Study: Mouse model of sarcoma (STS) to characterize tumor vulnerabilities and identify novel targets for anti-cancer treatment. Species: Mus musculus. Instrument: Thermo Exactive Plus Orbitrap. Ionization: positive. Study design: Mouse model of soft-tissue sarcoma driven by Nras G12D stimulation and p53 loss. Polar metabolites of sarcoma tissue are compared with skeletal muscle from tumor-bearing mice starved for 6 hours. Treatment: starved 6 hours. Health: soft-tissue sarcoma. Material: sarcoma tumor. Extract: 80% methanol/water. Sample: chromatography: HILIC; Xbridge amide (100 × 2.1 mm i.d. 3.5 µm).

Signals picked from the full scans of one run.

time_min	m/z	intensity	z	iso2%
6.65	120.096	2.3e4	-	-
6.67	762.591	4.3e5	1	-
6.67	227.079	2.5e5	-	-
6.67	74.096	1.6e5	-	-
6.67	166.081	1.4e5	-	-
6.67	257.075	1.2e5	-	-
6.67	757.556	7.4e4	-	-
6.67	856.583	4.9e4	1	-
6.67	260.186	4.5e4	-	-
6.67	130.050	4.3e4	-	-
6.67	94.065	4.1e4	-	-
6.69	245.077	2.2e5	1	-
6.69	169.134	1.5e5	-	-
6.69	84.509	1.4e5	-	-
6.69	209.056	1.3e5	-	-
6.69	254.136	1.3e5	1	-
6.69	209.092	1.1e5	1	-
6.69	798.542	9.7e4	-	-
6.69	120.077	8.7e4	-	-
6.69	243.053	7.3e4	1	-
6.69	273.049	6.2e4	-	-
6.69	179.045	4.6e4	-	-
6.69	772.527	4.3e4	1	-
6.69	264.055	4.0e4	-	-
6.69	192.066	4.0e4	-	-
6.69	166.077	3.7e4	-	-
6.69	788.608	2.8e4	-	-
6.69	828.552	2.4e4	-	-
6.69	81.730	2.1e4	-	-
6.73	132.107	1.5e5	-	-
6.73	85.029	7.4e4	-	-
6.73	211.144	7.1e4	-	-
6.73	86.094	3.4e4	-	-
6.73	173.081	3.3e4	-	-
6.73	132.118	2.6e4	-	-
6.75	298.097	1.6e5	1	-
6.75	286.115	1.4e5	-	-
6.75	283.033	1.3e5	-	-
6.75	274.274	5.5e4	-	-
6.75	166.097	3.0e4	-	-
6.75	335.128	2.5e4	-	-
6.75	231.074	2.4e4	-	-
6.77	101.107	1.4e5	-	-
6.77	133.099	9.5e4	-	-
6.77	210.050	8.8e4	-	-
6.77	314.092	7.1e4	-	-
6.77	203.139	6.0e4	-	-
6.77	296.089	4.2e4	-	-
6.77	198.186	2.8e4	-	-
6.77	172.145	2.6e4	-	-
6.77	466.224	2.4e4	-	-
6.77	546.333	2.4e4	-	-
6.79	87.100	5.2e5	1	-
6.79	141.102	6.6e4	-	-
6.79	578.442	3.4e4	-	-
6.81	114.128	2.9e5	1	-
6.81	146.118	2.3e5	1	-
6.81	132.097	1.6e5	1	-
6.81	166.073	5.8e4	-	-
6.81	270.060	3.4e4	-	-
6.81	132.085	2.9e4	-	-
6.81	175.072	2.4e4	-	-
6.81	132.091	2.4e4	-	-
6.84	150.113	4.0e5	-	-
6.84	102.103	1.0e5	-	-
6.84	140.038	1.0e5	-	-
6.84	247.094	8.4e4	-	-
6.84	160.108	4.2e4	-	-
6.84	188.055	4.1e4	-	-
6.84	99.055	2.2e4	-	-
6.86	152.057	3.9e5	1	-
6.86	284.099	3.1e5	1	-
6.86	306.081	2.3e5	1	-
6.86	111.055	2.1e5	1	-
6.86	322.055	2.0e5	1	8
6.86	359.104	7.0e4	-	-
6.86	132.119	2.5e4	-	-
6.88	230.139	3.0e5	1	-
6.88	302.197	8.5e4	-	-
6.88	129.066	2.2e4	-	-
6.90	175.058	1.3e5	-	-
6.90	200.086	5.4e4	-	-
6.90	111.067	4.9e4	-	-
6.90	546.489	3.6e4	1	-
6.90	260.150	3.0e4	-	-
6.90	292.133	2.4e4	-	-
6.92	130.086	3.1e5	1	-
6.92	84.081	3.1e5	-	-
6.92	244.079	2.3e5	1	-
6.92	202.119	1.7e5	1	-
6.92	124.087	1.5e5	-	-
6.92	160.046	6.4e4	-	-
6.92	204.087	6.3e4	-	-
6.92	138.055	4.3e4	-	-
6.92	799.545	4.2e4	-	-
6.92	186.076	3.7e4	-	-
6.92	286.034	3.2e4	-	-
6.92	176.023	2.7e4	-	-
6.92	134.996	2.5e4	-	-
6.92	189.087	2.4e4	-	-
